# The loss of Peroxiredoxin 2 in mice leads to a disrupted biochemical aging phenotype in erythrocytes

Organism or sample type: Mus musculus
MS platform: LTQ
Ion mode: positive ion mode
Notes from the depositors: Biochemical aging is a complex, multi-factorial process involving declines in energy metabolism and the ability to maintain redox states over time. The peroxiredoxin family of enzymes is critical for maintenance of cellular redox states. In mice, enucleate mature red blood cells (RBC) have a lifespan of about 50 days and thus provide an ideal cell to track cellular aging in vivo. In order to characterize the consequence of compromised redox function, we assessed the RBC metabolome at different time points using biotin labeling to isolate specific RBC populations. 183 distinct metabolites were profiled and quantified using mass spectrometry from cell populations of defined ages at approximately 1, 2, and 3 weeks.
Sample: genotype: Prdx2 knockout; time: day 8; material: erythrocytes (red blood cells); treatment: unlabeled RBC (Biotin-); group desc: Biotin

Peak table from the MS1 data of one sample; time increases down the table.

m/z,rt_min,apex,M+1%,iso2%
278.4,0.18,8.2e3,-,-
411.2,0.25,7.7e3,-,-
278.4,0.26,1.1e4,-,-
166.1,0.53,3.7e4,-,-
132.3,0.53,1.1e4,-,-
164.9,0.54,6.2e4,-,-
167.0,0.54,4.9e4,-,-
138.1,0.54,2.0e4,-,-
120.1,0.54,1.7e4,-,-
278.3,0.54,9.2e3,-,-
124.0,0.55,4.3e4,-,-
139.0,0.55,3.8e4,-,-
164.2,0.55,2.9e4,-,-
179.0,0.55,2.7e4,-,-
118.3,0.55,1.2e4,-,-
218.1,0.55,1.1e4,-,-
235.1,0.55,1.0e4,-,-
233.0,0.55,9.4e3,-,-
150.2,0.56,3.8e4,-,-
234.1,0.56,3.3e4,-,-
162.1,0.56,7.7e3,-,-
269.1,0.56,7.7e3,-,-
247.1,0.56,7.2e3,-,-
267.1,0.56,6.6e3,-,-
215.1,0.57,1.2e4,-,-
145.1,0.58,1.9e4,-,-
289.0,0.58,1.4e4,24,-
273.1,0.58,1.3e4,-,-
305.1,0.58,1.0e4,29,-
340.9,0.58,8.4e3,-,-
408.7,0.58,6.7e3,-,-
173.1,0.59,3.1e4,-,-
239.2,0.59,2.1e4,-,-
356.8,0.59,1.7e4,-,-
141.2,0.59,1.6e4,-,-
237.1,0.59,1.5e4,-,-
301.2,0.59,1.4e4,-,-
440.8,0.59,1.1e4,-,-
372.8,0.59,1.1e4,-,-
424.8,0.59,1.0e4,-,-
492.8,0.59,9.9e3,-,-
508.7,0.59,9.7e3,-,-
388.7,0.59,8.7e3,-,-
576.7,0.59,7.2e3,-,-
155.0,0.60,3.2e4,-,-
430.8,0.60,2.8e4,17,-
206.4,0.60,1.9e4,-,-
255.1,0.60,1.5e4,-,-
660.6,0.60,9.6e3,-,-
249.1,0.60,6.6e3,-,-
206.2,0.60,1.6e4,-,-
592.5,0.60,7.9e3,-,-
870.5,0.61,1.8e4,32,-
600.7,0.61,1.8e4,-,-
583.8,0.61,8.5e3,-,-
226.4,0.61,2.8e4,-,-
127.2,0.61,1.8e4,-,-
954.5,0.61,1.2e4,-,-
783.4,0.61,6.8e3,-,-
362.8,0.62,4.0e4,-,-
208.2,0.62,2.4e4,-,-
498.7,0.62,2.1e4,-,-
108.1,0.62,2.0e4,-,-
566.7,0.62,1.7e4,-,-
986.5,0.62,1.4e4,-,-
260.0,0.62,1.4e4,-,-
903.5,0.62,1.4e4,-,-
495.7,0.62,1.2e4,-,-
359.6,0.62,8.5e3,-,-
564.6,0.63,5.6e4,-,-
734.5,0.63,5.0e4,-,-
632.6,0.63,4.8e4,24,-
699.9,0.63,3.7e4,-,-
783.9,0.63,3.4e4,51,-
836.5,0.63,2.9e4,-,-
918.4,0.63,2.8e4,66,-
292.9,0.63,1.7e4,-,-
938.4,0.63,1.0e4,-,-
988.5,0.63,9.1e3,-,-
850.4,0.64,6.2e4,26,-
177.0,0.64,4.9e4,-,-
290.9,0.64,4.7e4,-,-
730.4,0.64,4.7e4,22,-
582.7,0.64,4.5e4,-,-
800.4,0.64,4.4e4,42,-
866.4,0.64,4.2e4,-,-
648.5,0.64,3.9e4,-,-
802.5,0.64,3.8e4,23,-
684.5,0.64,3.6e4,-,-
784.5,0.64,3.6e4,-,-
650.6,0.64,3.4e4,40,-
442.7,0.64,3.3e4,-,-
732.5,0.64,3.3e4,-,-
428.7,0.64,3.2e4,-,-
360.8,0.64,2.9e4,-,-
599.6,0.64,2.9e4,-,-
852.5,0.64,2.8e4,56,-
718.6,0.64,2.5e4,-,-
808.6,0.64,2.4e4,-,-
934.4,0.64,2.2e4,-,-
884.5,0.64,2.1e4,-,-
740.8,0.64,1.9e4,60,-
926.6,0.64,1.8e4,-,-
970.4,0.64,1.7e4,-,-
972.1,0.64,1.3e4,-,-
758.6,0.64,1.2e4,-,-
859.6,0.64,1.2e4,-,-
830.3,0.64,1.1e4,-,-
760.2,0.64,1.1e4,-,-
573.7,0.64,1.0e4,-,-
612.5,0.64,7.6e3,-,-
510.6,0.64,6.2e4,15,-
211.2,0.64,6.0e4,-,-
260.9,0.64,5.7e4,-,-
548.7,0.64,5.2e4,-,-
700.5,0.64,5.0e4,-,-
664.6,0.64,4.7e4,-,-
716.4,0.64,4.5e4,35,-
598.0,0.64,4.5e4,-,-
496.7,0.64,4.0e4,32,-
580.6,0.64,3.8e4,-,-
798.4,0.64,3.8e4,66,-
209.1,0.64,3.8e4,-,-
768.4,0.64,3.6e4,33,-
662.4,0.64,3.5e4,56,-
512.7,0.64,3.5e4,-,-
680.4,0.64,3.3e4,-,-
868.6,0.64,3.3e4,55,-
596.6,0.64,2.9e4,-,-
816.6,0.64,2.6e4,-,-
749.5,0.64,2.3e4,-,-
640.6,0.64,1.9e4,-,-
636.5,0.64,1.8e4,-,-
936.4,0.64,1.6e4,23,-
229.1,0.64,1.5e4,-,-
888.5,0.64,1.5e4,-,-
482.6,0.64,1.3e4,-,-
702.6,0.64,1.3e4,55,-
380.8,0.64,1.3e4,-,-
589.7,0.64,1.3e4,-,-
916.7,0.64,1.3e4,-,-
832.6,0.64,1.2e4,-,-
379.8,0.64,1.2e4,-,-
944.5,0.64,1.1e4,-,-
520.2,0.64,1.1e4,-,-
634.1,0.64,1.1e4,-,-
595.1,0.64,1.1e4,-,-
775.4,0.64,1.0e4,-,-
444.8,0.64,9.9e3,-,-
943.3,0.64,9.9e3,-,-
711.7,0.64,9.5e3,-,-
848.4,0.64,9.5e3,-,-
855.6,0.64,8.7e3,-,-
822.7,0.64,8.6e3,-,-
962.6,0.64,7.7e3,-,-
710.7,0.64,7.4e3,-,-
332.8,0.65,3.7e4,-,-
500.7,0.65,3.7e4,-,-
590.5,0.65,3.4e4,-,-
468.8,0.65,3.3e4,-,-
220.2,0.65,3.3e4,-,-
554.6,0.65,3.3e4,34,-
672.5,0.65,2.9e4,69,-
236.1,0.65,2.8e4,-,-
688.4,0.65,2.8e4,35,-
622.6,0.65,2.7e4,52,-
484.7,0.65,2.6e4,-,-
824.5,0.65,2.6e4,48,-
748.5,0.65,2.6e4,-,-
520.7,0.65,2.6e4,23,-
581.7,0.65,2.5e4,-,-
316.9,0.65,2.5e4,-,-
681.8,0.65,2.4e4,-,-
817.7,0.65,2.4e4,-,-
690.9,0.65,2.3e4,61,-
720.0,0.65,2.3e4,49,-
584.7,0.65,2.2e4,-,-
656.6,0.65,2.2e4,-,-
652.6,0.65,2.1e4,-,-
604.5,0.65,2.1e4,-,-
634.8,0.65,2.1e4,-,-
538.7,0.65,2.0e4,28,-
770.5,0.65,2.0e4,-,-
674.4,0.65,1.9e4,-,-
638.8,0.65,1.9e4,-,-
736.5,0.65,1.9e4,-,-
516.7,0.65,1.9e4,-,-
606.6,0.65,1.8e4,47,-
418.4,0.65,1.8e4,-,-
707.5,0.65,1.8e4,-,-
526.6,0.65,1.8e4,-,-
610.7,0.65,1.7e4,-,-
790.3,0.65,1.6e4,-,-
607.7,0.65,1.6e4,59,-
348.9,0.65,1.6e4,-,-
641.6,0.65,1.5e4,-,-
735.6,0.65,1.5e4,-,-
776.5,0.65,1.5e4,-,-
742.7,0.65,1.5e4,59,-
726.8,0.65,1.5e4,-,-
335.1,0.65,1.5e4,-,-
542.5,0.65,1.4e4,-,-
502.8,0.65,1.4e4,-,-
754.4,0.65,1.4e4,-,-
826.5,0.65,1.4e4,-,-
658.6,0.65,1.4e4,-,-
722.4,0.65,1.3e4,-,-
746.6,0.65,1.3e4,-,-
568.7,0.65,1.3e4,-,-
654.5,0.65,1.3e4,-,-
724.4,0.65,1.3e4,-,-
787.5,0.65,1.3e4,-,-
565.6,0.65,1.2e4,-,-
319.0,0.65,1.2e4,-,-
364.9,0.65,1.2e4,-,-
541.3,0.65,1.2e4,-,-
745.8,0.65,1.1e4,-,-
864.6,0.65,1.1e4,-,-
556.4,0.65,1.1e4,-,-
877.6,0.65,1.1e4,-,-
336.1,0.65,1.1e4,-,-
844.6,0.65,1.1e4,-,-
950.4,0.65,1.0e4,-,-
528.7,0.65,9.6e3,-,-
655.6,0.65,9.6e3,-,-
560.5,0.65,9.4e3,-,-
402.7,0.65,9.2e3,-,-
551.6,0.65,8.1e3,-,-
567.8,0.65,7.7e3,-,-
669.4,0.65,6.7e3,-,-
219.1,0.65,5.8e4,-,-
198.1,0.65,5.3e4,-,-
156.1,0.65,4.7e4,-,-
213.1,0.65,4.7e4,-,-
203.1,0.65,4.3e4,-,-
245.0,0.65,4.0e4,-,-
136.1,0.65,3.9e4,-,-
161.2,0.65,3.7e4,-,-
300.8,0.65,3.5e4,15,-
265.0,0.65,3.5e4,-,-
178.1,0.65,3.4e4,-,-
166.1,0.65,3.2e4,-,-
399.1,0.65,3.1e4,-,-
248.9,0.65,3.0e4,-,-
433.2,0.65,3.0e4,-,-
317.9,0.65,2.7e4,-,-
384.7,0.65,2.6e4,-,-
165.0,0.65,2.3e4,-,-
642.7,0.65,2.2e4,-,-
280.9,0.65,2.2e4,-,-
183.1,0.65,2.2e4,-,-
246.1,0.65,2.0e4,-,-
256.2,0.65,2.0e4,-,-
572.8,0.65,1.9e4,-,-
605.7,0.65,1.9e4,-,-
617.6,0.65,1.8e4,50,-
543.7,0.65,1.8e4,-,-
473.0,0.65,1.7e4,-,-
474.8,0.65,1.6e4,-,-
222.2,0.65,1.6e4,-,-
429.6,0.65,1.5e4,-,-
534.6,0.65,1.5e4,-,-
558.7,0.65,1.5e4,-,-
677.1,0.65,1.4e4,-,-
626.7,0.65,1.4e4,-,-
351.0,0.65,1.3e4,-,-
454.8,0.65,1.3e4,-,-
234.2,0.65,1.2e4,-,-
574.5,0.65,1.2e4,-,-
323.0,0.65,1.1e4,-,-
544.8,0.65,1.1e4,-,-
470.7,0.65,9.9e3,-,-
330.9,0.65,8.4e3,-,-
621.4,0.65,8.4e3,-,-
465.8,0.65,7.4e3,-,-
381.8,0.65,7.1e3,-,-
610.0,0.65,6.5e3,-,-
164.1,0.66,6.1e4,-,-
121.1,0.66,5.8e4,-,-
143.1,0.66,3.5e4,-,-
128.1,0.66,3.2e4,-,-
172.1,0.66,2.9e4,-,-
244.1,0.66,2.5e4,-,-
113.0,0.66,2.3e4,-,-
144.1,0.66,2.3e4,-,-
256.7,0.66,1.9e4,-,-
115.1,0.66,1.9e4,-,-
407.8,0.66,1.2e4,-,-
329.9,0.66,1.1e4,-,-
385.3,0.66,7.8e3,-,-
392.0,0.66,7.3e3,-,-
224.1,0.67,2.1e4,-,-
215.1,0.67,1.7e4,-,-
231.0,0.67,1.5e4,-,-
101.2,0.67,1.4e4,-,-
315.0,0.67,8.6e3,-,-
270.9,0.67,8.5e3,-,-
383.7,0.67,3.7e4,-,-
225.2,0.67,2.9e4,-,-
308.0,0.67,2.0e4,-,-
228.1,0.67,1.9e4,-,-
320.9,0.67,1.8e4,-,-
263.1,0.67,1.6e4,-,-
309.1,0.67,1.4e4,-,-
212.2,0.67,1.3e4,-,-
216.1,0.67,1.2e4,-,-
268.1,0.68,5.5e4,-,-
277.0,0.68,4.8e4,-,-
313.0,0.68,3.5e4,-,-
258.2,0.68,3.1e4,-,-
306.9,0.68,2.1e4,-,-
372.9,0.68,1.6e4,-,-
160.1,0.68,1.1e4,-,-
261.0,0.68,8.8e3,-,-
201.2,0.68,4.7e4,-,-
187.2,0.68,4.2e4,-,-
267.1,0.68,1.0e4,-,-
220.0,0.69,5.6e4,-,-
338.2,0.69,5.3e4,-,-
374.1,0.69,5.1e4,-,-
370.5,0.69,2.5e4,-,-
248.1,0.69,2.1e4,-,-
334.7,0.69,2.1e4,-,-
471.9,0.69,2.0e4,-,-
360.0,0.69,1.4e4,-,-
204.2,0.70,5.8e4,-,-
221.1,0.70,2.2e4,-,-
130.3,0.70,2.1e4,-,-
250.4,0.70,8.7e3,-,-
114.2,0.70,3.9e4,-,-
346.0,0.70,1.4e4,22,-
159.1,0.71,3.7e4,-,-
345.7,0.71,2.3e4,-,-
383.0,0.72,1.0e4,-,-
489.1,0.72,2.1e4,12,-
371.1,0.72,1.7e4,-,-
447.0,0.72,1.3e4,34,-
471.1,0.72,1.1e4,-,-
283.1,0.72,1.1e4,-,-
454.9,0.74,3.4e4,12,-
138.1,0.74,3.3e4,-,-
323.2,0.74,1.7e4,-,-
191.1,0.74,1.4e4,-,-
203.1,0.75,4.1e4,-,-
379.2,0.75,1.7e4,19,16
272.1,0.75,1.2e4,-,-
453.9,0.75,1.1e4,-,-
310.0,0.75,4.8e4,21,-
162.1,0.76,4.4e4,-,-
244.1,0.77,1.9e4,-,-
336.8,0.77,9.9e3,-,-
369.3,0.78,4.1e4,-,-
344.8,0.78,3.1e4,-,-
427.1,0.78,1.1e4,43,-
263.1,0.79,1.4e4,-,-
144.1,0.80,4.2e4,-,-
268.1,0.80,2.1e4,-,-
252.1,0.80,1.7e4,-,-
296.1,0.80,1.0e4,-,-
411.1,0.80,6.8e3,42,-
345.1,0.81,1.6e4,-,-
346.0,0.83,2.1e4,20,-
262.1,0.83,7.0e3,-,-
306.1,0.83,6.7e3,-,-
430.9,0.83,5.6e4,17,4
246.1,0.83,4.6e4,20,-
335.0,0.83,2.8e4,-,-
175.1,0.84,3.0e4,-,-
269.0,0.84,2.6e4,-,-
292.0,0.84,2.0e4,-,-
330.0,0.84,1.1e4,-,-
314.1,0.85,1.2e4,-,-
271.1,0.85,1.0e4,-,-
291.3,0.85,8.0e3,-,-
309.0,0.86,1.6e4,-,-
315.1,0.86,1.2e4,-,-
308.2,0.87,6.7e3,-,-
198.1,0.88,5.4e4,-,-
301.2,0.88,1.1e4,-,-
390.4,0.88,8.1e3,-,-
177.2,0.88,7.5e3,-,-
578.0,0.89,8.4e3,24,-
278.1,0.89,3.0e4,-,-
293.1,0.89,1.5e4,31,-
245.1,0.90,1.1e4,-,-
258.2,0.90,8.8e3,-,-
419.0,0.90,8.3e3,-,-
410.7,0.90,6.8e3,-,-
248.1,0.91,4.2e4,-,-
249.1,0.92,1.6e4,-,-
437.2,0.94,1.2e4,28,22
394.4,0.95,2.6e4,-,-
227.1,0.96,1.7e4,-,-
487.1,0.96,1.6e4,22,15
277.1,0.96,1.6e4,-,-
231.1,0.97,4.5e4,-,-
244.1,0.97,1.3e4,-,-
411.1,0.97,9.0e3,-,-
216.2,0.98,9.8e3,-,-
162.1,0.99,3.2e4,-,-
